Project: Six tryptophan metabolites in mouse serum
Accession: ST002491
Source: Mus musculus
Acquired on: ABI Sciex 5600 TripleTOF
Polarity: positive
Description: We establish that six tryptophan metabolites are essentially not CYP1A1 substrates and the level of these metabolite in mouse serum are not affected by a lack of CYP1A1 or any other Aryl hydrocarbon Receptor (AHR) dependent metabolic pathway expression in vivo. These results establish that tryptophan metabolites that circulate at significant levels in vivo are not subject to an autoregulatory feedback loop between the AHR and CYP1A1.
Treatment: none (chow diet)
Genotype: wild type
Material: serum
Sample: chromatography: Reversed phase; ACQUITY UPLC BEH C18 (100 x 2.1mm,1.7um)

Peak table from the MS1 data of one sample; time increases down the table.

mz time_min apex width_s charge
932.864 10.15 1.0e3 8 -
847.696 10.15 9.7e2 10 -
934.659 10.15 8.8e2 8 -
932.969 10.15 6.5e2 10 -
341.157 10.15 6.1e2 16 -
983.791 10.15 5.3e2 13 -
849.783 10.15 4.6e2 18 -
934.068 10.15 4.4e2 18 2
986.596 10.15 3.9e2 8 -
593.347 10.15 3.0e2 16 -
297.130 10.19 1.2e3 16 -
255.159 10.19 8.8e2 21 -
500.291 10.19 7.4e2 16 -
193.122 10.19 3.4e2 21 -
96.960 10.19 2.5e2 60 -
950.126 10.19 2.1e2 16 -
89.939 10.19 1.7e2 36 -
273.169 10.23 2.0e3 13 -
314.232 10.23 1.7e3 13 -
339.175 10.23 7.1e2 36 -
263.126 10.23 6.0e2 10 -
727.444 10.23 5.5e2 16 -
318.226 10.23 5.0e2 18 -
518.306 10.23 4.2e2 13 -
279.157 10.23 3.0e2 28 -
395.166 10.28 5.2e2 21 -
406.242 10.28 4.7e2 21 -
271.154 10.32 4.3e2 10 -
427.231 10.32 3.6e2 13 -
415.230 10.32 2.5e2 21 -
236.162 10.36 2.6e3 8 -
311.147 10.36 2.1e3 8 -
505.203 10.36 1.5e3 8 -
397.229 10.36 4.3e2 10 -
319.160 10.40 1.5e3 23 -
984.022 10.40 2.9e2 36 -
988.371 10.45 2.5e3 8 -
875.524 10.45 2.3e3 16 -
972.475 10.45 2.1e3 10 3
988.258 10.45 1.9e3 10 3
988.145 10.45 1.6e3 8 -
988.815 10.45 1.3e3 10 -
977.693 10.45 1.2e3 10 -
978.579 10.45 8.2e2 18 -
982.683 10.45 6.7e2 13 -
967.041 10.45 6.4e2 18 -
980.018 10.45 5.4e2 10 -
991.706 10.45 5.1e2 23 -
982.117 10.45 5.0e2 28 -
969.918 10.49 2.7e3 16 -
976.575 10.49 2.3e3 18 -
975.139 10.49 1.7e3 10 3
873.128 10.49 1.6e3 13 -
975.028 10.49 1.5e3 10 3
974.919 10.49 1.3e3 10 3
977.919 10.49 1.3e3 8 -
955.801 10.49 1.2e3 8 1
960.469 10.49 8.0e2 8 -
982.577 10.49 8.0e2 21 -
977.806 10.49 7.5e2 28 -
878.821 10.49 7.2e2 8 -
982.020 10.49 6.3e2 16 -
984.904 10.49 6.2e2 13 -
978.364 10.49 6.1e2 21 -
987.475 10.49 5.5e2 26 -
978.793 10.49 5.1e2 13 -
980.578 10.49 4.7e2 18 -
983.913 10.49 4.2e2 18 -
985.463 10.49 3.6e2 23 -
987.690 10.49 3.5e2 28 3
229.143 10.53 1.8e3 8 -
455.224 10.53 8.2e2 18 -
958.468 10.53 7.6e2 18 -
962.473 10.53 6.7e2 23 -
393.225 10.53 5.3e2 21 -
344.153 10.53 3.0e2 44 -
997.008 10.53 2.5e2 36 -
966.577 10.58 6.1e2 23 -
313.138 10.62 1.9e3 8 -
349.088 10.62 9.9e2 13 -
978.694 10.62 8.6e2 28 -
302.173 10.62 7.8e2 10 -
261.835 10.62 5.2e2 13 -
975.247 10.66 2.4e3 10 -
972.357 10.66 2.0e3 8 -
960.367 10.66 1.7e3 10 -
958.804 10.66 1.7e3 10 -
877.533 10.66 1.1e3 16 -
986.352 10.66 1.0e3 16 -
966.796 10.66 8.3e2 16 -
966.694 10.66 5.0e2 10 -
258.145 10.66 4.4e2 18 -
971.471 10.71 2.3e3 10 -
974.238 10.71 1.6e3 10 3
973.461 10.71 1.1e3 10 -
971.693 10.71 1.1e3 16 -
973.696 10.71 9.9e2 13 -
977.356 10.71 9.7e2 13 -
973.916 10.71 9.7e2 21 -
979.350 10.71 6.6e2 21 -
973.797 10.71 6.3e2 23 3
546.308 10.75 5.2e2 26 -
983.344 10.75 4.4e2 23 -
320.242 10.84 2.5e3 16 -
277.140 10.84 1.3e3 10 -
253.140 10.88 2.6e3 8 -
199.132 10.88 1.8e3 13 -
325.096 10.88 1.8e3 8 -
558.246 10.88 1.3e3 13 -
827.387 10.88 9.1e2 13 -
484.288 10.88 8.8e2 26 -
276.191 10.88 5.8e2 18 -
461.250 10.88 5.5e2 16 -
697.432 10.88 5.2e2 18 -
610.236 10.88 4.8e2 18 -
301.200 10.92 2.4e3 13 -
427.192 10.92 1.8e3 13 -
496.271 10.92 1.6e3 28 -
544.263 10.92 1.5e3 18 -
355.171 10.92 1.5e3 18 -
497.271 10.92 1.1e3 10 -
478.261 10.92 8.3e2 16 -
611.223 10.92 7.9e2 26 -
467.280 10.92 7.8e2 18 -
553.211 10.92 7.5e2 16 -
741.458 10.92 6.3e2 13 -
279.613 10.92 5.2e2 31 -
335.124 10.92 3.5e2 16 -
343.210 10.97 9.3e2 13 -
525.245 10.97 7.2e2 23 -
302.176 10.97 7.1e2 13 -
313.143 10.97 5.5e2 31 -
576.231 10.97 5.0e2 10 -
822.370 10.97 4.6e2 31 -
215.129 11.01 5.5e2 13 -
281.172 11.01 4.4e2 49 -
981.803 11.05 1.9e3 8 3
441.245 11.05 1.3e3 21 -
453.170 11.05 1.2e3 16 -
545.723 11.05 9.7e2 21 -
803.902 11.05 9.5e2 21 1
395.168 11.05 8.6e2 26 -
814.899 11.05 8.1e2 16 -
517.257 11.05 3.9e2 18 -
372.101 11.05 3.9e2 26 -
537.266 11.05 3.7e2 23 -
811.388 11.10 2.3e3 16 2
784.932 11.10 1.8e3 16 1
795.922 11.10 1.8e3 16 2
535.269 11.10 1.6e3 21 2
533.747 11.10 1.6e3 18 2
328.248 11.10 1.5e3 13 -
285.109 11.10 1.1e3 21 -
806.913 11.10 1.0e3 16 2
817.905 11.10 9.9e2 16 2
285.610 11.10 8.5e2 16 -
553.744 11.10 8.2e2 23 -
524.743 11.10 7.4e2 23 -
538.778 11.10 6.9e2 18 -
584.071 11.10 6.2e2 21 -
527.279 11.10 5.9e2 23 -
522.893 11.10 5.9e2 21 -
814.891 11.10 5.3e2 21 -
822.878 11.10 5.2e2 16 2
803.391 11.10 5.2e2 18 -
569.713 11.10 3.6e2 21 -
828.895 11.14 1.9e3 18 2
277.140 11.14 1.7e3 13 -
561.354 11.14 1.4e3 18 -
337.251 11.14 1.3e3 23 -
287.611 11.14 1.3e3 21 -
281.108 11.14 1.2e3 28 2
267.097 11.14 1.2e3 26 2
276.104 11.14 1.2e3 21 2
468.506 11.14 1.0e3 16 -
279.110 11.14 9.7e2 21 -
237.148 11.14 9.4e2 13 -
562.357 11.14 9.4e2 16 -
583.337 11.14 8.5e2 16 1
504.764 11.14 8.4e2 21 -
450.267 11.14 8.1e2 21 -
486.634 11.14 7.8e2 23 -
554.208 11.14 7.4e2 21 -
599.215 11.14 6.4e2 34 -
387.201 11.14 6.3e2 26 -
278.609 11.14 6.2e2 13 -
340.247 11.14 5.9e2 10 -
651.388 11.14 5.9e2 10 -
627.171 11.14 5.8e2 13 -
607.364 11.14 5.7e2 13 -
561.724 11.14 5.5e2 18 -
427.230 11.14 5.4e2 52 -
358.193 11.14 5.2e2 23 -
560.203 11.14 5.2e2 16 -
514.273 11.14 5.1e2 18 -
536.234 11.14 4.7e2 28 -
259.615 11.14 4.6e2 18 -
469.516 11.14 4.4e2 13 -
258.093 11.14 4.3e2 23 -
323.072 11.14 4.2e2 26 -
833.871 11.14 3.9e2 18 -
250.610 11.14 3.8e2 13 -
287.186 11.14 3.7e2 31 -
367.207 11.14 3.6e2 28 -
552.203 11.18 2.4e3 13 1
488.297 11.18 2.3e3 13 -
613.243 11.18 2.2e3 26 -
533.188 11.18 1.8e3 10 1
369.188 11.18 1.4e3 16 -
615.238 11.18 1.2e3 28 1
526.512 11.18 1.1e3 13 -
479.269 11.18 1.0e3 13 -
567.216 11.18 9.4e2 21 -
568.215 11.18 8.6e2 31 -
288.114 11.18 7.8e2 21 -
785.432 11.18 7.6e2 16 -
673.226 11.18 7.4e2 26 -
637.193 11.18 7.4e2 16 -
271.124 11.18 7.2e2 18 -
413.157 11.18 6.8e2 18 -
545.013 11.18 6.3e2 18 -
612.219 11.18 6.2e2 18 -
370.191 11.18 5.9e2 18 -
420.222 11.18 5.3e2 23 -
329.195 11.18 5.2e2 41 -
310.171 11.18 5.2e2 16 -
826.858 11.18 5.1e2 13 2
289.116 11.18 4.4e2 26 -
263.134 11.18 3.9e2 23 -
564.909 11.22 1.2e3 21 -
269.172 11.22 5.5e2 21 -
830.365 11.22 5.4e2 16 -
487.300 11.22 4.6e2 10 -
525.748 11.22 3.9e2 28 -
269.136 11.22 3.9e2 39 -
513.268 11.22 3.7e2 23 -
502.251 11.22 2.5e2 34 -
455.223 11.27 2.3e3 21 -
355.172 11.27 1.7e3 10 -
353.192 11.27 1.3e3 21 -
429.247 11.27 1.0e3 8 -
427.159 11.27 7.8e2 16 -
313.200 11.27 4.7e2 23 -
331.209 11.27 3.7e2 21 -
309.167 11.31 1.9e3 18 -
556.241 11.40 1.8e2 18 -
309.202 11.44 4.9e2 8 -
512.263 11.44 4.8e2 18 -
492.287 11.44 3.5e2 10 -
977.499 11.48 5.6e2 39 -
369.223 11.48 5.5e2 21 -
515.310 11.48 3.5e2 31 -
631.346 11.48 3.2e2 26 -
401.215 11.53 1.4e3 16 1
351.176 11.53 5.5e2 13 -
275.126 11.53 2.6e2 16 -
474.329 11.53 2.3e2 18 -
277.140 11.61 2.0e3 10 -
343.210 11.61 1.0e3 18 -
96.960 11.61 2.5e2 60 -
268.187 11.66 1.3e3 10 -
211.168 11.66 1.3e3 10 -
273.252 11.66 9.3e2 10 -
193.157 11.66 7.5e2 10 -
117.934 11.66 1.9e2 39 -
469.239 11.70 2.4e3 16 -
316.218 11.70 1.2e3 16 -
447.256 11.70 1.2e3 16 -
158.153 11.70 8.4e2 16 -
367.210 11.70 4.4e2 23 -
223.168 11.70 2.6e2 18 -
215.126 11.70 2.1e2 21 -
208.943 11.70 1.4e2 21 -
251.124 11.74 2.3e3 13 -
345.119 11.74 2.3e3 16 -
333.164 11.74 1.8e3 16 -
185.116 11.74 1.6e3 10 -
327.153 11.74 1.5e3 10 -
434.272 11.74 1.4e3 10 -
407.244 11.74 8.0e2 10 -
211.132 11.74 7.1e2 21 -
253.179 11.74 6.7e2 10 -
61.039 11.74 1.8e2 23 -
158.960 11.79 9.4e2 88 -
415.318 11.79 7.0e2 10 -
489.306 11.79 5.6e2 21 -
843.517 11.79 4.9e2 13 -
309.168 11.79 4.7e2 23 -
253.142 11.79 4.5e2 18 -
479.268 11.79 4.3e2 10 -
389.265 11.79 3.7e2 13 -
411.242 11.79 3.1e2 16 -
392.284 11.79 2.8e2 23 -
255.158 11.83 2.4e3 13 -
277.140 11.83 2.1e3 10 1
433.251 11.83 7.9e2 26 -
130.965 11.83 6.3e2 91 -
799.495 11.83 6.1e2 23 -
577.351 11.83 5.6e2 13 -
325.196 11.83 4.5e2 21 -
425.168 11.83 4.0e2 18 -
89.939 11.83 2.5e2 28 -
113.962 11.83 2.1e2 21 -
279.155 11.87 1.4e3 16 -
279.153 11.92 7.7e2 26 -
455.267 11.92 7.3e2 13 -
477.281 11.92 6.4e2 21 -
305.171 11.92 5.7e2 28 -
474.805 11.92 2.9e2 18 -
887.555 11.92 2.4e2 13 -
342.115 11.96 1.8e3 13 -
267.156 11.96 1.5e3 10 -
291.155 11.96 9.7e2 16 -
621.378 11.96 6.2e2 13 -
307.187 11.96 5.9e2 16 -
542.251 11.96 5.3e2 21 -
471.305 11.96 4.6e2 34 -
366.138 11.96 3.2e2 23 -
297.205 11.96 2.3e2 16 -
317.170 11.96 2.2e2 18 -
342.262 12.00 2.6e3 10 -
415.230 12.00 1.6e3 10 -
425.250 12.00 1.5e3 10 -
337.196 12.00 1.0e3 16 -
221.152 12.00 8.1e2 10 -
261.144 12.00 8.0e2 10 -
239.162 12.00 6.3e2 18 -
478.298 12.00 6.0e2 21 -
303.154 12.00 3.5e2 21 -
996.933 12.00 3.4e2 18 -
289.140 12.00 3.2e2 18 -
478.263 12.00 3.1e2 21 -
213.148 12.00 2.8e2 21 -
217.104 12.00 2.3e2 31 -
252.160 12.00 1.6e2 21 -
369.186 12.04 1.3e3 10 -
441.246 12.04 1.2e3 16 -
481.236 12.04 1.1e3 16 1
325.160 12.04 8.9e2 13 -
709.435 12.04 8.4e2 13 -
449.324 12.04 6.8e2 18 -
753.450 12.04 6.6e2 8 -
497.320 12.04 6.5e2 10 -
345.203 12.04 5.8e2 13 -
660.453 12.04 5.2e2 13 -
665.406 12.04 4.9e2 13 -
540.842 12.04 4.9e2 8 -
349.197 12.04 4.5e2 13 -
550.310 12.04 4.4e2 23 -
381.191 12.04 4.4e2 16 -
527.297 12.04 4.3e2 16 -
521.305 12.04 4.1e2 21 -
301.204 12.04 4.0e2 34 -
236.163 12.04 3.8e2 23 -
317.209 12.04 3.3e2 16 -
477.205 12.04 3.1e2 23 -
295.190 12.04 3.1e2 26 -
249.182 12.04 2.8e2 18 -
265.141 12.04 2.7e2 21 -
297.165 12.09 2.5e3 10 -
377.230 12.09 7.7e2 16 -
473.320 12.09 7.6e2 13 1
487.301 12.09 6.8e2 34 -
543.322 12.09 6.2e2 13 -
488.303 12.09 5.2e2 16 -
335.180 12.09 4.9e2 36 -
522.317 12.09 4.2e2 16 -
369.224 12.09 3.8e2 16 -
347.180 12.09 3.7e2 21 -
447.301 12.09 3.5e2 16 -
510.316 12.09 3.4e2 18 -
162.075 12.09 3.1e2 41 -
441.204 12.09 3.1e2 13 -
499.794 12.09 2.7e2 16 -
372.096 12.09 2.2e2 16 -
108.080 12.09 1.7e2 23 -
386.287 12.13 1.2e3 18 -
457.330 12.13 8.2e2 16 -
439.318 12.13 3.3e2 18 -
323.181 12.22 2.2e3 16 -
229.142 12.26 2.5e3 10 -
357.224 12.26 1.6e3 13 -
401.215 12.26 1.5e3 18 -
365.190 12.30 1.8e3 18 -
387.226 12.30 1.7e3 13 -
213.147 12.30 1.3e3 10 -
446.270 12.30 6.8e2 13 -
233.152 12.30 4.3e2 16 -
481.242 12.35 1.4e3 26 -
497.269 12.35 1.3e3 16 -
457.277 12.35 1.0e3 16 -
436.250 12.35 9.3e2 8 -
478.195 12.35 8.5e2 23 -
506.301 12.35 8.3e2 13 -
283.189 12.35 7.4e2 26 -
459.254 12.35 7.0e2 16 -
447.291 12.35 7.0e2 13 -
857.535 12.35 6.6e2 13 -
393.222 12.35 6.3e2 16 -
600.327 12.35 5.1e2 21 -
